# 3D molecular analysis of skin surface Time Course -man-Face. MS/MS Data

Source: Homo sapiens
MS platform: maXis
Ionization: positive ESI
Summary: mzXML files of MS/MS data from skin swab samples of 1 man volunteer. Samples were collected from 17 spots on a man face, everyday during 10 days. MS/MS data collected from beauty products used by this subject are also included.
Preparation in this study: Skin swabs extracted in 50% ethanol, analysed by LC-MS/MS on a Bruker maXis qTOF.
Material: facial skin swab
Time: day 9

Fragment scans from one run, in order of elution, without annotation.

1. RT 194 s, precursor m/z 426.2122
m/z	I(rel)
426.2138	100
415.2190	12
329.1854	8
252.1271	7
300.1370	7
372.0379	6
424.2078	6
149.1105	6
235.1183	6
224.8207	6
318.6572	6
167.0737	5
235.0634	5
273.0315	5
415.7404	5
204.1573	5
395.7249	5
218.0828	5
316.2254	5
286.0620	5
331.1637	5
116.0550	5
145.0218	5
227.1725	5
423.1959	5
391.1849	4
222.0391	4
159.0582	4

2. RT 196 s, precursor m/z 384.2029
m/z	I(rel)
384.2052	100
382.1915	21
382.6812	7
177.1173	4
145.0580	4
287.1641	4
382.3706	4
175.0889	4
155.0973	4
210.1126	4
313.1969	4
369.1265	4
209.1156	3
149.0985	3
195.0809	3
287.1338	3
335.1602	3
382.0866	3
134.1347	3
163.0975	3
180.8898	3
343.2095	3
205.0515	3
369.2642	3
100.0626	3
295.1858	3
381.1884	3
381.2194	3

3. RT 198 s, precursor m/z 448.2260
m/z	I(rel)
448.2269	100
437.2214	22
349.1825	16
219.0922	15
241.1381	15
420.4573	15
154.1194	15
429.2280	14
437.7310	14
445.2416	14
262.1353	13
436.2872	13
435.2241	13
224.1111	12
137.0547	12
245.1290	12
419.2216	12
371.2285	12
329.2145	11
417.0362	11
428.1030	11
446.2291	11
261.1599	11
296.1370	11
184.1142	11

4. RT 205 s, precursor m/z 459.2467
m/z	I(rel)
459.2401	100
187.0997	25
431.7182	23
457.1454	23
312.2283	22
326.2457	22
239.1538	21
419.2299	21
457.5595	21
129.1045	20
299.1519	20
375.2105	20
445.8636	20
113.0600	20
297.1620	20
188.1029	19
270.8000	18
456.3342	18
245.1758	18
252.1273	17
306.1878	17
180.9815	17
331.1639	17
457.1552	17
195.1142	16
243.1169	16
448.7765	16
203.0669	15

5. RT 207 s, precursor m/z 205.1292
m/z	I(rel)
205.1288	100
178.1210	44
145.9341	17
110.0748	16
188.0701	16
155.0253	15
172.0027	14
165.0860	13
165.9899	13
76.0326	11
203.1179	8
157.1014	8
161.1006	5
179.0268	5

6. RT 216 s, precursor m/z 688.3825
m/z	I(rel)
133.0784	100
510.1584	71
359.0960	61
592.3403	60
686.1614	60
182.0646	57
583.3311	54
634.2947	54
557.2956	53
586.3297	52
680.6670	52
684.8661	52
438.2511	51
265.1663	50
283.1339	50
435.2272	49
316.1190	48
457.1671	48
636.3365	48
448.2615	47
660.9554	47
685.8950	47
667.3772	46
686.3543	46
631.3508	45
151.0365	44
177.1170	44
371.2050	44

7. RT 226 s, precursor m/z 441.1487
m/z	I(rel)
439.2411	100
149.0959	54
245.1570	50
429.9621	50
438.7391	48
426.2887	46
398.1438	45
161.1207	43
439.2812	42
407.2539	40
438.9851	39
438.8850	37
145.1033	35
245.1196	35
280.0914	35
257.0717	34
421.2411	30
346.8988	30
144.8445	29
257.1164	29
408.2426	27
280.9081	25
439.1853	23
241.0329	21
385.2478	21
438.2640	18
381.1919	11
194.1200	10

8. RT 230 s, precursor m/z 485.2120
m/z	I(rel)
485.2131	100
396.2519	80
482.2441	76
482.7469	72
333.2097	68
188.0974	61
440.2163	60
295.1616	56
467.1670	55
471.2410	55
483.2718	55
326.1377	54
161.1308	50
295.0898	50
437.1357	50
443.1359	50
482.2135	50
311.2162	49
425.1267	43
356.0667	41
442.8594	41
468.1354	38
212.0933	37
351.2906	35
483.2061	35
467.2057	33
413.2607	32
482.9918	30

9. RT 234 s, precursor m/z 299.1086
m/z	I(rel)
299.1101	100
297.2357	11
225.0656	11
263.0997	10
112.0885	9
123.1126	9
163.9729	9
172.1751	9
236.1664	9
169.1201	9
171.1424	8
211.0627	8
233.0721	8
280.2082	8
96.0871	8
109.0976	8
116.0872	8
229.0845	8
239.2503	8
258.2635	8
257.2464	8
141.9536	7
198.0610	7
281.1711	7
181.0859	7
297.1652	7
297.2641	7
297.1379	7

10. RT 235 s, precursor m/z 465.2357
m/z	I(rel)
463.4876	100
430.2141	70
463.2288	63
139.0501	60
139.0372	58
463.2863	58
260.9669	56
237.1400	51
398.8711	51
236.1419	45
325.1536	45
415.1686	44
216.9235	42
463.1535	41
278.1032	40
371.1289	40
426.0999	40
172.1751	38
423.2166	38
437.0692	38
430.9120	37
402.8879	36
238.0542	32
449.3163	30
385.1660	23
434.7173	14
350.8581	8
354.6729	7

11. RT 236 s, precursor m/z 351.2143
m/z	I(rel)
351.2181	100
349.1970	19
349.1682	17
95.0520	13
317.2316	13
151.0661	13
319.1914	12
349.2552	12
296.8430	12
218.0888	11
329.1026	11
334.2424	10
327.1666	10
109.0602	10
209.0810	10
189.1252	10
237.0984	9
251.1202	9
291.8950	9
277.0885	8
349.0859	8
274.9887	8
299.9648	8
285.1809	7
225.1194	7
239.0934	5
311.1952	3
317.0579	3

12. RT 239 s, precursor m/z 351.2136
m/z	I(rel)
351.2142	100
349.2000	36
255.0877	30
274.2632	30
218.1153	26
335.1965	26
227.1247	25
248.7258	25
288.9104	24
255.1926	23
237.1524	22
315.2143	21
162.0312	19
331.1169	18
223.0637	18
346.0840	18
193.2034	14

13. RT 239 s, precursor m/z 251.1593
m/z	I(rel)
251.1576	100
152.8400	31
249.1398	27
225.0388	26
216.9294	18
249.0995	18
155.0130	9

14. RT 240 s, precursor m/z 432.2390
m/z	I(rel)
291.2006	100
311.2287	95
304.1240	89
104.0292	63
125.1014	62
349.1860	59
370.2013	59
147.0808	57
240.1036	57
272.1640	57
222.0954	55
286.1124	54
414.2325	54
107.0821	49
123.0441	49
218.1474	49
155.1070	48
120.0795	47
152.1050	47
215.1067	47
248.1044	47
415.2082	47
429.1865	47
274.1179	43
317.2171	43
138.1239	41
249.1400	41
293.2079	41

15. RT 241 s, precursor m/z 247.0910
m/z	I(rel)
135.0557	100
228.2867	100
191.0623	67
124.8989	61
228.1544	61
245.1071	58
130.0764	55
231.2069	52
105.0691	49
122.9955	33
193.2004	16
149.1226	15

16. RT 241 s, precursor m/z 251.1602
m/z	I(rel)
251.1625	100
249.1442	11
233.1533	7
234.9534	4
191.9078	4
194.1199	4
234.8101	3
245.7618	3
111.1128	3
133.0578	3
97.9711	3
213.0769	3
227.1274	3
249.1965	3
111.0310	3
229.9889	3
231.0465	3
150.1378	3
112.1053	3
231.1433	3
161.0676	2
235.1915	2
248.0730	2

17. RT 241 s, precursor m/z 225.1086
m/z	I(rel)
225.1066	100
167.2023	23
150.1354	19
153.1254	19
209.1930	19
184.9712	18
147.1169	18
205.1224	15
166.9579	15
192.1478	14
205.1908	14
107.0821	13
207.1484	13
187.9144	12
220.0682	12
190.1775	9

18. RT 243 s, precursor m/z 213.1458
m/z	I(rel)
213.1470	100
125.9846	57
109.1017	53
108.0316	47
176.1490	45
211.1697	45
99.0379	44
211.0916	44
135.1183	41
95.0889	40
195.1446	35
193.1562	31
157.0216	30
153.0516	23
147.0132	19
193.2351	5

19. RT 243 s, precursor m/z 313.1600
m/z	I(rel)
313.1620	100
169.1279	28
124.9969	27
232.9383	23
253.1712	23
203.7764	22
295.1768	22
118.8830	21
167.0326	21
297.2133	20
250.1275	20
295.2061	19
251.1611	18
149.0571	17
206.2615	16
271.2652	16
252.1651	15
293.2260	14
295.0624	7
311.1376	6

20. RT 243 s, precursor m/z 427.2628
m/z	I(rel)
427.2639	100
141.0941	29
149.1324	28
306.2015	24
226.9506	23
133.1107	20
425.2642	20
281.1851	19
131.0817	19
412.3104	19
425.2568	19
387.0979	18
340.1336	18
179.0161	17
424.2366	16
424.2858	16
122.9426	15
252.1778	14
425.2410	14
76.0655	10
406.3188	8
212.1571	3

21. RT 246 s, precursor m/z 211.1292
m/z	I(rel)
211.1323	100
135.1177	36
197.1461	36
150.0599	27
173.1322	26
120.0883	24
174.1577	24
194.1423	24
200.2292	24
158.0283	23
164.1208	23
101.9187	22
161.1309	22
107.0842	22
119.0881	21
200.0800	21
209.0836	21
195.1315	21
133.1009	19
209.1126	19
175.1593	19
193.1263	18
175.1420	17
182.9279	16
182.1749	16
100.9445	14
156.8346	13
191.0625	13

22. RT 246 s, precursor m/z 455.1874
m/z	I(rel)
455.1892	100
447.4661	14
157.1039	13
436.2332	12
135.0050	12
326.1665	11
193.0844	11
334.1187	11
355.1885	11
129.0887	11
320.9075	10
282.9099	10
223.0933	10
417.2028	10
452.2997	10
195.1919	10
453.2864	10
317.0508	9
393.8033	9
347.2512	8
373.2445	8
453.2017	8
413.2648	8
313.9962	7
87.1065	6
437.2523	5
451.9526	5
233.1541	5

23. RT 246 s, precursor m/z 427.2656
m/z	I(rel)
427.2670	100
162.1329	23
295.1924	22
391.7049	22
200.1138	21
383.2621	20
425.2761	19
425.0939	19
226.9476	18
288.7310	18
209.1154	17
251.1674	16
425.2319	16
285.3018	14
167.8259	14
338.2020	14
293.2533	13
315.2106	13
389.2193	13
424.2535	13
411.3815	12
293.1715	4

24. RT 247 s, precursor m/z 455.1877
m/z	I(rel)
455.1854	100
273.1862	12
265.1462	11
347.7371	10
153.0713	9
415.8095	9
416.2195	9
137.0547	9
395.1037	9
438.1682	9
404.2072	9
243.1077	8
209.0751	8
267.1440	8
452.2149	7
453.2456	6
407.2580	5
158.0808	1

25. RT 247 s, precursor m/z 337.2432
m/z	I(rel)
335.1416	100
279.2408	98
163.1431	96
254.1253	93
281.1550	87
195.1005	84
266.1690	84
335.1861	84
279.1330	80
297.1790	69
157.0166	67
207.7534	67
311.1740	67
335.2184	67
293.1953	64
235.0970	62
298.1061	62
146.1770	60
189.0867	42
275.1239	38
150.0184	33
234.1732	18
262.1627	11

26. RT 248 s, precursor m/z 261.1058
m/z	I(rel)
245.0106	100
259.1181	80
237.8976	75
244.2323	75
259.0925	73
201.0919	68
220.2278	35
159.0231	32

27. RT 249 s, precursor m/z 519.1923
m/z	I(rel)
519.1946	100
384.9626	26
251.1673	21
302.1021	19
208.0116	18
332.2220	17
369.1949	16
384.7791	16
455.2035	16
293.1066	16
279.1063	15
352.8889	15
481.3221	15
499.2534	15
467.3044	14
297.9754	13
301.1550	13
343.2127	13
195.0973	13
253.1299	13
211.1059	13
340.8827	12
517.2731	12
178.1941	12
217.1637	12
288.0920	12
504.1527	11
502.3221	11

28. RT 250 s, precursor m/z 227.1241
m/z	I(rel)
227.1248	100
123.1281	17
180.0695	15
185.0985	15
135.1090	14
147.1194	13
183.0651	13
225.1252	13
113.9590	13
164.1462	13
208.1581	13
158.9604	12
199.1520	12
207.9858	12
109.1017	12
184.9686	11
143.0036	10
208.1781	10
207.1313	10
203.0951	10
209.1614	7
186.9635	6
205.8100	5
210.1961	4
205.8729	4
205.9528	4
207.2660	2

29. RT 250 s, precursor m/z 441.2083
m/z	I(rel)
441.2061	100
144.0790	14
399.2049	12
202.0272	11
215.0776	11
290.1666	11
291.1167	10
168.1018	10
329.1277	10
438.2140	10
368.1860	10
305.1680	9
423.2246	9
222.1488	9
423.3229	9
275.1998	8
226.1028	8
379.4375	7
399.3520	7
311.1073	7
313.2066	7
318.1324	6
439.2230	6
386.2016	6
425.2538	5
142.1813	5
435.8839	4
211.1667	3

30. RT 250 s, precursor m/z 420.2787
m/z	I(rel)
231.1190	100
261.1404	65
282.1237	61
373.0714	51
149.0255	50
349.1191	48
233.1631	47
287.1335	45
149.0984	44
404.1911	43
220.0978	42
418.2562	41
245.1388	40
127.8906	39
233.1418	39
402.2206	39
227.1275	38
246.1389	38
323.1754	38
226.0819	37
401.2217	36
261.1726	35
293.1884	35
213.1119	33
193.1230	32
343.2313	32
363.1812	32
228.1304	31

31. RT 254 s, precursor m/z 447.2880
m/z	I(rel)
447.2915	100
368.9959	19
445.5100	17
391.2122	15
211.9830	15
445.2370	15
134.0423	14
291.1878	14
307.1493	14
361.1961	14
209.0836	13
235.0938	13
387.2307	13
165.9616	13
445.1950	13
286.0887	12
428.3332	12
111.0100	12
445.7831	12
337.9382	12
297.9650	11
143.0868	10
388.0222	9
389.0815	8
443.3199	7
310.1459	7
441.0431	6
442.8087	4

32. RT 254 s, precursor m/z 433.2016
m/z	I(rel)
433.2050	100
293.2129	79
295.2229	39
430.9074	35
227.1305	35
318.1642	34
226.9504	31
120.0620	31
224.1586	31
235.1090	31
321.2496	31
188.1026	30
251.1293	30
283.1273	30
431.3744	29
413.2158	29
309.2038	27
416.1867	27
311.2194	27
390.1737	27
385.2242	26
195.0889	25
313.2346	25
417.2675	25
378.2015	24
399.2206	24
431.2215	24
361.3891	23

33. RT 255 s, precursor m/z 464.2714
m/z	I(rel)
297.1479	100
217.1461	87
138.0256	73
225.0654	72
267.1503	72
160.1343	70
315.1219	68
163.1099	67
277.0915	67
391.1611	67
379.7513	65
394.2019	65
446.2413	65
461.2489	63
365.1712	58
166.1026	55
324.1635	53
251.1577	52
389.2504	52
464.2686	52
283.1306	47
279.1494	45
298.1849	45
444.9473	45
391.2792	43
403.1479	43
354.8844	40
425.1550	40

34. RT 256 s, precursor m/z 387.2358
m/z	I(rel)
371.2156	100
387.2395	100
181.0483	85
385.2282	83
329.2107	75
123.0772	73
353.2330	73
148.1157	71
229.1084	68
337.0973	66
275.1998	63
366.2942	63
335.6737	58
151.0318	56
171.1033	56
230.1399	56
287.0794	56
368.1211	47
225.1133	46
262.1449	42

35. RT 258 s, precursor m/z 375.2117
m/z	I(rel)
375.2084	100
373.1082	76
373.2108	64
267.1473	62
119.0480	59
364.1566	57
319.2552	55
373.3060	55
168.9933	54
273.1632	47
307.2403	47
338.2458	47
217.1374	42
314.2113	42
138.0912	38
313.1080	25
337.9201	25
356.2996	14
234.0727	11
78.0890	8
357.3974	8

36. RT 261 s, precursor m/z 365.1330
m/z	I(rel)
365.1378	100
281.1819	61
120.9164	56
120.9886	53
310.0867	52
248.1328	51
363.2413	46
263.0675	42
153.0689	40
299.1897	39
336.1956	39
265.1408	37
243.1357	36
297.2134	33
345.2551	32
271.1735	30
285.1439	28
333.1335	24
363.1735	24
245.1197	23
304.2266	18

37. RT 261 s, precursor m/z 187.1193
m/z	I(rel)
187.1183	100
150.0867	39
132.9982	38
93.0676	36
162.0974	32
149.9867	31
125.9846	31
145.1034	28
108.0916	27
187.1218	27
121.9647	25

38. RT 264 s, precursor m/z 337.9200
m/z	I(rel)
337.9190	100
319.2197	30
244.0924	30
335.1862	27
336.2127	27
211.9426	24
336.2611	24
321.2784	23
280.7647	22
336.1808	21
128.9462	15
335.1380	13

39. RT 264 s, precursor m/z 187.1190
m/z	I(rel)
179.8319	100
145.9581	64
88.0265	60
97.0200	47
169.0735	45

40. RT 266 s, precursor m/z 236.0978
m/z	I(rel)
172.1724	100
219.2041	86
129.0909	83
172.0288	76
234.1093	71
203.1774	66
197.2187	61
178.0933	59
130.0719	53
153.0196	46
219.1364	44

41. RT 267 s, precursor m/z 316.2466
m/z	I(rel)
316.2470	100
274.1181	11
102.9521	10
279.9550	10
298.1509	10
273.0774	10
117.0284	9
155.1443	9
257.1689	8
209.9423	8
287.1539	8
267.9643	7
282.2442	7
237.2228	6
206.9481	6
273.1337	3
261.0152	2

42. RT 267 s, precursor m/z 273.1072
m/z	I(rel)
245.1349	100
273.1061	72
255.0908	33
220.9610	33
242.1994	31
171.1008	30
230.2156	28
178.0907	28
187.1288	27
227.1227	26
209.1184	25
225.0537	25
199.1380	25
227.1996	25
255.2053	25
271.1604	25
226.0700	24
111.1130	19
228.0013	15
226.8398	12
270.2664	9
217.1317	8
164.9326	7
243.9557	7

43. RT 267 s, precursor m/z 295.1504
m/z	I(rel)
295.1485	100
123.0420	48
293.1772	44
165.0911	27
239.1288	23
209.0954	23
158.9617	22
264.8265	20
261.1085	19
250.9373	16
237.1370	15
195.0613	14
241.8062	6
258.1900	5

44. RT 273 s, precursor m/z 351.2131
m/z	I(rel)
351.2079	100
349.1957	37
312.7032	23
203.0781	23
294.1094	21
310.2058	20
340.1850	20
167.1072	18
263.2030	18
135.0027	17
313.0482	17
349.2345	17
107.9675	13
209.0838	13
313.3053	13
349.2754	13
283.1510	13
286.1631	12
333.2933	11
235.8392	11
247.1368	11
289.2656	10
329.1495	8
198.8853	7
186.0529	5
99.9193	2

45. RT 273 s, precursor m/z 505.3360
m/z	I(rel)
505.3335	100
486.7433	20
107.0162	17
163.0795	16
349.2085	12
435.4479	11
413.1960	11
116.0722	10
215.1215	10
155.0749	9
383.1686	9
488.2769	9
502.6794	9
277.1348	9
301.3555	9
293.1817	8
490.3329	8
365.1601	8
468.2516	8
293.2056	8
503.2940	7
503.4159	5
437.1648	5
462.9521	5
116.0014	4
287.1133	4
370.0139	3
286.9616	1

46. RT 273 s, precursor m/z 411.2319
m/z	I(rel)
411.2298	100
217.0817	37
183.0948	33
409.2568	33
313.2243	32
341.2688	32
295.1855	29
111.0437	27
342.9217	27
302.2234	25
130.0697	24
311.1811	24
318.1503	24
121.0411	23
268.7633	19
218.2122	17
341.2394	17
373.2599	8
178.1570	4
200.7957	4

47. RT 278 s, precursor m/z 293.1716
m/z	I(rel)
293.1714	100
123.0406	82
291.1626	81
137.0549	55
245.1168	54
96.9417	50
247.2121	49
227.2298	46
111.0774	44
235.1430	44
121.0916	43
165.0887	41
232.9355	41
253.0321	39
183.1004	38
200.1868	37
226.9628	37
237.2138	36
219.2073	33
280.2117	31
274.1347	28
276.0461	21
273.2951	15
160.0314	5

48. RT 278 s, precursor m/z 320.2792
m/z	I(rel)
320.2807	100
290.2043	44
267.2257	41
302.2763	40
148.0771	37
318.2429	36
201.0018	36
236.1849	36
283.0876	36
189.1226	32
249.2158	31
255.1737	31
185.0879	30
250.1467	27
305.1858	27
284.2524	20
303.1794	19
232.1586	10

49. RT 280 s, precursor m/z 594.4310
m/z	I(rel)
324.2421	100
243.7943	48
324.3397	48
294.1302	45
261.1054	44
371.1292	42
378.2448	42
389.8600	42
269.1357	40
324.7951	39
565.2987	38
591.4022	38
268.1537	37
285.1811	36
226.9598	35
592.3054	35
279.1233	34
302.2617	34
105.0713	33
168.1201	33
591.3006	33
288.3053	32
547.3619	32
591.3442	30
289.0831	28
329.1787	28
262.7933	26
370.8187	24

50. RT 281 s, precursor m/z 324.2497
m/z	I(rel)
324.2512	100
97.9909	18
180.1283	17
259.0989	16
285.2917	14
322.1423	14
264.2017	13
295.1924	13
144.0528	12
322.2316	12
205.1197	11
303.1201	11
322.1815	11
189.8785	10
291.1982	9
301.1378	9
305.1924	8
207.1084	8
251.9850	8
255.1130	7
252.0387	6
309.8168	5
225.1611	4
302.7737	4

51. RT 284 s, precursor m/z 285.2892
m/z	I(rel)
285.2901	100
240.2311	39
241.2411	12
243.2296	8
191.1255	6
247.8818	6
156.1572	5
109.1046	5
219.1391	5
279.0795	5
93.9491	4
81.8837	4
245.1599	4
114.8530	4
173.1949	4
280.0679	4
103.1237	4
189.0428	4
207.8909	4
219.0890	4
241.2151	4
212.0960	3
227.1783	3
212.8851	3
244.2321	3
83.0821	3
213.2309	3
221.0170	2
